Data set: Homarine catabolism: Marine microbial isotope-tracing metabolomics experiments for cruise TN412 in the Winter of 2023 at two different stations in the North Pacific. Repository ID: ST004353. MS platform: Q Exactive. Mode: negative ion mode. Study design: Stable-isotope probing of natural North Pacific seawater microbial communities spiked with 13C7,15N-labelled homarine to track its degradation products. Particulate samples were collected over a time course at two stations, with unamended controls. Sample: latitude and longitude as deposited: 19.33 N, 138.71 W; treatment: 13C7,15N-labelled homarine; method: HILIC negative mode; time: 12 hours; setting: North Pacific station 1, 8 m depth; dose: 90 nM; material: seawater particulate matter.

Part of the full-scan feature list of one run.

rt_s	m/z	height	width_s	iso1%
118	176.843	3.1e5	9	-
118	392.847	2.9e5	7	-
118	390.848	2.4e5	7	-
121	129.091	2.7e5	7	-
122	185.027	2.4e6	8	8
123	207.012	3.6e6	7	9
123	61.987	2.3e6	16	-
123	242.176	6.8e5	8	13
124	171.102	2.3e5	19	-
125	106.040	2.5e5	3	-
127	227.092	4.7e5	12	13
129	94.979	6.2e5	45	-
130	80.964	3.6e5	11	-
133	179.038	3.6e5	6	-
134	91.021	2.5e6	5	2
134	74.990	2.9e5	5	-
135	149.060	4.8e5	6	-
136	115.075	1.2e6	5	6
137	94.979	6.2e5	5	-
137	171.012	5.9e5	5	-
137	157.086	3.7e5	5	-
137	131.070	2.8e5	4	-
138	135.044	5.4e5	4	-
138	106.040	4.3e5	4	-
138	199.105	3.8e5	6	26
138	215.118	3.2e5	6	26
139	431.244	5.6e5	6	32
139	237.124	5.4e5	16	10
139	98.955	4.6e5	5	-
139	398.210	3.4e5	6	38
141	61.987	2.4e6	4	-
142	61.001	3.5e5	10	-
146	233.103	8.0e5	11	13
151	87.044	2.4e5	157	-
153	61.987	2.2e6	14	-
168	106.040	4.9e5	4	-
171	80.964	4.6e5	12	-
178	61.987	2.3e6	16	-
178	61.001	2.8e5	6	-
181	337.906	2.8e5	67	-
186	61.987	2.4e6	19	-
186	80.964	3.8e5	9	-
189	61.001	3.4e5	8	-
197	121.028	3.3e5	37	-
202	106.040	4.9e5	5	-
203	61.987	2.3e6	6	-
204	233.103	5.0e5	17	13
206	80.964	4.1e5	45	-
209	61.987	2.3e6	14	-
210	106.040	8.6e5	4	-
229	61.987	2.3e6	11	-
237	133.991	3.1e5	14	-
244	61.987	2.2e6	16	-
245	87.044	3.1e5	199	-
246	80.964	4.8e5	122	-
247	61.996	4.7e5	200	-
250	283.265	4.7e5	418	-
252	249.977	4.7e5	397	-
254	61.987	2.4e6	22	-
255	61.001	2.5e5	7	-
255	93.045	5.6e5	7	-
265	137.035	1.2e6	32	-
266	93.045	7.2e5	28	-
268	61.000	4.6e5	31	-
271	61.987	2.2e6	7	-
276	106.040	2.4e5	5	-
280	61.987	2.3e6	8	-
284	110.975	3.2e5	13	-
284	106.040	2.9e5	6	-
286	61.001	4.1e5	6	-
287	61.987	2.4e6	9	-
289	82.953	5.1e5	11	-
301	106.040	2.3e5	5	-
312	61.987	2.3e6	15	-
314	134.046	3.5e5	29	-
321	93.000	2.4e5	14	-
327	106.040	3.6e5	4	-
328	61.987	2.3e6	5	-
333	61.001	2.6e5	6	-
339	106.040	3.8e5	4	-
342	61.987	2.3e6	17	-
352	126.904	2.5e6	11	-
358	73.028	3.0e5	53	-
364	61.001	3.1e5	7	-
367	62.984	3.2e5	15	-
368	61.987	6.3e7	15	0
369	146.965	1.3e6	20	-
370	61.996	6.3e5	91	-
370	61.001	4.7e5	60	-
375	106.040	3.1e5	6	-
379	61.001	2.8e5	11	-
392	71.013	3.4e5	30	-
393	61.001	2.4e5	10	-
394	106.040	3.7e5	5	-
398	61.987	3.1e6	25	-
407	106.040	4.0e5	4	-
410	80.964	4.1e5	7	-
424	61.996	4.3e5	44	-
429	106.040	3.3e5	5	-
434	61.987	2.7e6	43	-
439	89.023	5.0e6	29	3
444	87.044	2.6e5	239	-
468	61.987	2.4e6	10	-
479	80.964	4.7e5	83	-
481	61.987	2.5e6	9	-
482	106.040	3.2e5	6	-
485	169.098	2.5e5	99	12
486	61.987	2.4e6	4	-
489	61.987	3.2e6	5	-
489	106.040	3.5e5	9	-
492	61.001	2.6e5	9	-
494	166.054	2.3e6	522	6
497	80.964	3.7e5	13	-
499	61.987	2.3e6	11	-
505	106.040	2.7e5	5	-
508	61.987	2.2e6	6	-
509	128.034	4.3e6	11	5
512	61.987	2.4e6	9	-
512	124.990	7.6e5	9	-
517	61.001	4.5e5	30	-
520	124.990	7.2e5	12	3
522	106.040	5.6e5	4	-
522	80.964	4.9e5	23	-
523	248.973	2.6e7	103	-
523	61.987	5.3e6	6	-
523	162.959	8.0e5	4	-
523	122.967	8.0e5	4	-
523	100.985	6.9e5	4	-
523	188.939	6.0e5	4	-
523	228.932	5.8e5	5	-
523	204.913	3.4e5	4	-
523	166.957	3.2e5	4	-
523	146.965	2.7e5	4	-
523	244.906	2.7e5	4	-
523	80.011	2.6e5	4	-
531	61.987	2.4e6	8	-
532	106.040	4.1e5	5	-
534	61.987	2.3e6	6	-
540	76.969	3.5e5	257	-
543	150.041	4.7e5	12	8
544	94.980	2.6e6	390	-
544	61.987	2.3e6	6	-
545	172.957	4.0e5	45	-
548	75.008	4.8e5	12	-
555	61.001	3.4e5	9	-
556	106.040	3.1e5	5	-
556	93.045	2.9e5	11	9
557	137.035	3.8e5	11	-
561	61.996	3.7e5	11	-
577	61.987	4.3e6	4	-
577	100.985	7.7e5	4	-
578	182.824	2.4e6	30	-
578	180.826	1.3e6	28	-
578	184.822	1.2e6	29	-
578	80.964	4.9e5	93	-
579	62.996	5.3e6	639	-
579	106.040	5.3e5	7	-
583	160.842	7.0e5	20	-
584	61.995	7.0e6	634	-
584	177.869	3.5e5	17	-
585	61.001	5.7e5	19	-
585	155.001	2.8e5	11	-
586	80.916	5.8e7	20	-
586	78.918	4.9e7	20	-
586	142.916	5.0e6	22	-
586	140.918	4.8e6	22	-
586	61.115	2.4e5	31	-
587	158.844	3.7e5	19	-
587	162.840	3.3e5	21	-
589	180.842	3.4e5	30	-
590	106.040	3.7e5	9	-
590	178.844	3.2e5	31	-
591	254.882	4.0e5	31	-
594	252.884	3.7e5	34	-
596	75.008	4.4e5	27	-
598	61.001	5.4e5	18	-
598	218.896	2.6e5	32	-
604	61.987	1.3e6	9	-
611	260.981	4.1e5	14	-
612	61.987	1.4e6	13	-
613	258.983	4.2e5	14	7
621	134.894	5.1e5	36	-
621	100.985	4.1e5	4	-
623	187.097	7.2e5	9	12
623	215.033	6.5e5	10	-
626	92.927	1.0e6	8	-
626	208.934	4.2e5	14	-
628	244.083	1.1e6	9	13
628	136.877	3.9e5	19	-
629	155.001	2.3e6	11	3
630	138.875	4.7e5	16	-
631	92.927	1.5e6	21	-
631	246.057	4.0e5	42	-
632	94.924	1.0e6	10	-
637	94.924	9.2e5	11	-
638	146.866	2.5e5	25	-
639	144.869	2.4e5	28	-
642	106.040	4.5e5	5	-
647	61.996	2.4e5	25	-
651	217.048	3.8e5	18	7
676	80.916	2.6e5	12	-
678	88.003	2.7e5	10	-
679	140.975	4.4e5	11	-
682	89.969	3.6e5	15	-
683	61.987	1.1e7	24	-
683	70.945	2.2e6	16	-
683	72.942	2.0e6	17	-
683	140.975	5.5e5	6	-
683	142.972	5.3e5	15	-
683	87.971	4.7e5	15	-
683	195.976	4.7e5	16	-
683	193.979	3.7e5	15	-
683	184.007	3.4e5	33	8
683	197.973	2.5e5	14	-
684	74.939	4.0e5	17	-
687	88.003	3.7e5	9	-
687	80.916	2.5e5	4	-
690	96.969	5.9e6	46	1
690	88.003	4.5e5	9	-
691	92.927	2.1e6	5	-
691	94.924	1.5e6	4	-
691	128.891	7.9e5	4	10
691	146.866	7.2e5	5	-
691	144.869	7.0e5	5	-
691	132.885	3.2e5	5	-
692	215.033	7.3e5	6	8
692	80.916	3.4e5	9	-
692	134.894	2.5e5	8	-
693	78.918	3.2e5	20	-
693	90.970	2.8e5	4	-
696	90.970	4.1e5	19	-
696	255.233	2.9e5	168	-
701	80.964	3.5e5	13	-
702	172.957	3.7e6	12	-
702	154.947	1.5e6	6	-
702	208.934	1.0e6	12	-
702	232.925	5.6e5	10	-
702	210.931	4.5e5	12	-
702	95.979	4.3e5	18	-
702	173.957	3.9e5	11	16
702	95.975	3.5e5	10	-
702	286.912	3.3e5	10	-
702	96.976	2.9e5	15	-
702	174.954	2.8e5	10	-
702	154.061	2.7e5	14	-
703	94.979	8.2e6	17	-
703	76.969	1.2e6	17	-
704	194.939	3.2e5	12	-
705	154.947	1.5e6	6	-
706	71.013	3.3e5	15	-
707	115.003	1.0e6	13	5
707	178.036	2.3e5	14	-
708	165.040	3.1e5	12	-
710	124.006	7.6e5	6	-
713	124.006	7.9e5	7	-
713	166.054	5.9e5	76	-
716	61.996	3.6e5	5	-
716	61.001	2.6e5	9	-
716	128.032	9.2e5	16	-
722	80.964	7.1e5	25	-
722	157.015	2.9e5	186	-
722	158.008	2.4e5	28	-
726	289.055	2.6e5	12	-
728	267.072	3.7e6	12	9
728	145.061	6.9e5	14	7
729	249.977	2.8e5	213	-
733	248.973	1.2e7	337	-
733	61.001	4.6e5	45	-
733	377.086	3.8e5	10	15
734	341.109	2.3e6	11	15
734	363.091	3.2e5	13	24
734	404.105	2.5e5	11	22
736	96.969	3.6e5	36	-
737	61.996	4.7e5	9	-
738	165.019	2.2e6	19	8
739	121.028	8.9e5	20	10
742	156.942	2.3e5	31	-
748	90.970	4.9e5	44	-
752	61.987	1.8e6	34	-
758	104.034	1.2e6	10	4
758	90.970	4.5e5	19	-
758	145.050	2.8e5	9	-
768	61.996	3.9e5	7	-
768	149.055	2.7e5	8	-
769	128.034	9.4e5	9	7
769	147.042	6.7e5	9	-
770	146.045	6.9e6	9	8
770	102.055	9.2e5	9	10
770	151.062	7.2e5	9	-
770	152.059	6.8e5	8	-
770	315.081	3.6e5	7	-
771	168.027	5.8e5	15	9
776	317.055	4.1e5	11	14
778	172.957	2.3e5	37	-
780	61.987	1.6e6	48	-
781	61.001	2.3e5	6	-
784	132.029	1.5e6	9	6
784	154.011	2.9e5	9	-
801	90.970	5.8e5	70	-
806	117.018	8.8e5	8	8
806	147.029	4.6e5	22	-
809	61.996	3.7e5	12	-
814	133.013	1.1e6	9	5
818	61.001	3.1e5	21	-
830	61.987	1.3e6	5	-
832	106.040	2.6e5	6	-
837	175.024	6.1e5	9	5
838	103.003	4.3e5	9	-
839	179.056	2.6e5	22	-
845	133.013	2.0e6	9	6
846	165.019	8.3e5	9	8
846	121.028	2.7e5	11	-
852	106.040	2.8e5	11	-
853	61.987	1.3e6	20	-
861	61.997	3.8e5	4	-
867	103.998	5.6e5	42	-
870	90.970	6.2e5	27	-
876	90.970	6.0e5	24	-
879	106.040	4.2e5	7	-
888	156.942	3.0e5	121	-
889	106.040	5.3e5	5	-
889	135.944	2.8e5	115	-
889	61.002	2.4e5	8	-
892	94.992	2.8e5	81	-
897	118.941	6.4e5	7	-
897	116.928	4.2e5	124	-
897	168.981	3.0e5	4	-
900	61.995	8.1e6	807	-
902	97.958	7.3e6	3	-
902	96.941	2.3e6	19	-
902	97.206	1.3e6	8	-
902	96.713	1.3e6	7	-
902	61.001	4.7e5	6	-
902	330.843	4.7e5	6	-
904	96.959	1.2e9	19	0
904	194.927	1.9e8	19	0
904	97.958	1.0e7	16	-
904	195.927	3.1e6	14	-
904	176.916	2.1e6	15	-
904	292.895	1.4e6	10	-
904	198.919	5.4e5	15	-
904	115.075	3.0e5	8	-
905	79.956	6.4e6	16	-
905	81.952	5.9e5	19	-
905	227.017	3.9e5	23	-
905	198.927	3.8e5	14	-
907	61.001	8.0e5	20	-
907	97.030	4.4e5	13	-
913	61.987	2.1e6	34	-
913	96.977	1.3e6	13	-
913	96.713	8.1e5	5	-
913	330.842	3.7e5	15	-
914	96.909	4.0e5	9	-
914	61.115	3.2e5	24	-
916	97.009	2.5e5	11	-
917	213.073	2.8e5	12	-
919	61.001	7.1e5	18	-
921	96.942	9.7e5	10	-
922	96.713	4.6e5	7	-
922	249.977	3.2e5	77	-
923	62.996	5.8e6	789	-
923	174.937	4.7e5	20	-
932	88.987	3.4e6	13	4
932	115.075	2.6e5	57	-
934	106.040	1.5e6	4	-
934	107.035	4.6e5	5	-
934	91.029	2.6e5	6	-
936	314.877	2.7e5	26	-
938	216.909	1.3e6	53	-
940	109.040	2.6e5	5	-
942	107.035	3.2e5	7	-
942	96.969	2.4e5	34	-
943	61.987	1.3e6	31	-
949	336.859	3.1e5	46	-
956	116.928	4.9e5	24	-
959	94.980	6.4e5	19	-
959	106.040	3.6e5	4	-
962	98.955	8.6e5	20	-
965	116.928	6.2e5	5	-
968	94.980	6.7e5	10	-
969	135.944	3.0e5	58	-
973	61.987	1.3e6	9	-
974	116.928	7.3e5	9	-
975	94.980	6.5e5	56	-
986	83.024	2.5e5	9	-
987	106.040	1.3e6	7	6
987	109.040	3.0e5	8	-
987	107.035	3.0e5	7	-
993	118.941	7.1e5	106	-
995	61.987	1.4e6	9	-
996	94.992	4.3e5	45	-
999	61.001	3.0e5	6	-
1001	116.928	1.0e6	74	-
1003	61.987	1.0e6	8	-
1008	106.040	2.3e5	4	-
1011	61.987	1.3e6	14	-
1012	166.054	2.7e5	327	-
1014	106.040	6.3e5	5	-
1024	61.987	2.0e6	7	-
1024	80.916	2.8e5	4	-
